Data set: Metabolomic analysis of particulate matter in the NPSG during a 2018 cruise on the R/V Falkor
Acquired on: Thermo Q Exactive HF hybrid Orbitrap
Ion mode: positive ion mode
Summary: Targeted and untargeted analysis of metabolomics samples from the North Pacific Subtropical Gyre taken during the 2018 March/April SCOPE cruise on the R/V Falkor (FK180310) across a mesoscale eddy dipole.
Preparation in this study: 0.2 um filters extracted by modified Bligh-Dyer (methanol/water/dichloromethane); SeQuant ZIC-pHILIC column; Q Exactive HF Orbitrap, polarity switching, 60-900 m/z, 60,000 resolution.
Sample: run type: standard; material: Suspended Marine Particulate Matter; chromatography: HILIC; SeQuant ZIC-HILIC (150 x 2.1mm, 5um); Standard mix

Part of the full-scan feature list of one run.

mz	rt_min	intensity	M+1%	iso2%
805.759	21.35	1.3e5	-	-
793.764	21.37	2.7e5	-	-
593.329	21.37	2.0e5	-	-
586.785	21.37	1.6e5	-	-
129.089	21.37	1.1e5	-	-
571.347	21.38	3.3e5	-	-
659.778	21.38	2.6e5	-	-
865.784	21.38	1.9e5	-	-
615.311	21.38	1.9e5	-	-
467.846	21.38	1.5e5	-	-
106.972	21.38	1.4e5	-	-
454.842	21.38	1.1e5	-	-
803.282	21.38	1.0e5	-	-
792.294	21.40	3.6e5	-	-
591.358	21.40	3.6e5	-	-
571.810	21.40	3.3e5	-	-
835.756	21.40	3.2e5	-	-
560.357	21.40	2.4e5	-	-
782.737	21.40	2.2e5	-	-
426.850	21.40	2.1e5	-	-
677.776	21.40	2.1e5	-	-
748.330	21.40	2.1e5	-	-
604.816	21.40	1.6e5	-	-
315.906	21.40	1.5e5	-	-
845.773	21.40	1.2e5	-	-
235.850	21.40	1.1e5	-	-
214.940	21.40	1.1e5	-	-
276.090	21.40	9.9e4	-	-
615.813	21.41	2.8e5	-	-
656.833	21.41	2.7e5	-	-
129.062	21.41	2.5e5	-	-
382.904	21.41	2.5e5	-	-
802.819	21.41	2.4e5	-	-
531.835	21.41	2.2e5	-	-
624.830	21.41	2.2e5	-	-
509.347	21.41	2.1e5	-	-
359.922	21.41	2.1e5	-	-
708.813	21.41	1.9e5	-	-
233.991	21.41	1.5e5	-	-
790.322	21.41	1.4e5	-	-
212.033	21.41	1.4e5	-	-
711.757	21.43	2.3e5	-	-
209.973	21.43	2.2e5	-	-
644.840	21.44	3.3e5	-	-
426.868	21.44	2.7e5	-	-
637.796	21.44	2.6e5	-	-
837.727	21.44	2.6e5	-	-
593.806	21.44	2.4e5	-	-
781.802	21.44	2.4e5	-	-
478.340	21.44	2.2e5	-	-
721.776	21.44	2.0e5	-	-
696.852	21.44	1.8e5	-	-
792.793	21.44	1.8e5	-	-
710.283	21.44	1.7e5	-	-
136.062	21.44	1.3e5	-	-
823.293	21.46	2.9e5	-	-
664.349	21.46	2.8e5	-	-
622.358	21.46	2.6e5	66	-
773.754	21.46	2.3e5	-	-
784.743	21.46	1.8e5	-	-
895.783	21.46	1.4e5	-	-
686.831	21.47	3.6e5	-	-
824.764	21.47	3.2e5	-	-
506.874	21.47	3.0e5	-	-
624.329	21.47	3.0e5	-	-
779.832	21.47	2.9e5	-	-
870.701	21.47	2.8e5	-	-
677.312	21.47	2.6e5	-	-
865.284	21.47	2.4e5	-	-
551.338	21.47	2.4e5	-	-
885.294	21.47	2.2e5	133	-
438.865	21.47	2.2e5	-	-
834.285	21.47	2.2e5	75	-
846.746	21.47	2.0e5	-	-
333.902	21.47	1.9e5	-	-
832.313	21.47	1.7e5	-	-
171.113	21.47	1.5e5	-	-
845.273	21.47	1.4e5	-	-
442.862	21.48	3.0e5	-	-
582.338	21.48	3.0e5	-	-
540.347	21.48	2.9e5	-	-
647.779	21.48	2.9e5	-	-
689.773	21.48	2.8e5	-	-
227.265	21.48	2.4e5	-	-
542.815	21.48	1.9e5	-	-
753.745	21.48	1.8e5	-	-
646.309	21.48	1.6e5	-	-
740.817	21.48	1.5e5	-	-
531.327	21.48	1.3e5	-	-
488.869	21.50	3.7e5	-	-
739.312	21.50	3.5e5	-	-
708.311	21.50	3.5e5	-	-
466.887	21.50	3.4e5	-	-
848.718	21.50	2.9e5	-	-
762.764	21.50	2.9e5	-	-
298.922	21.50	2.9e5	-	-
666.321	21.50	2.8e5	-	-
718.834	21.50	2.7e5	-	-
475.874	21.50	2.7e5	-	-
706.340	21.50	2.7e5	-	-
635.321	21.50	2.2e5	-	-
795.737	21.50	1.9e5	-	-
594.831	21.50	1.9e5	-	-
520.337	21.50	1.6e5	-	-
248.931	21.50	1.6e5	-	-
562.328	21.50	1.3e5	-	-
886.764	21.51	2.5e5	-	-
604.317	21.51	2.2e5	-	-
657.302	21.51	2.1e5	-	-
83.038	21.51	1.9e5	-	-
83.536	21.53	2.1e5	-	-
158.129	21.54	3.5e5	-	-
157.108	21.54	2.4e5	-	-
123.092	21.54	2.2e5	-	-
90.055	21.54	2.0e5	-	-
166.059	21.54	1.7e5	-	-
90.526	21.54	1.6e5	-	-
123.053	21.54	1.5e5	-	-
123.075	21.54	1.5e5	-	-
154.059	21.54	1.2e5	-	-
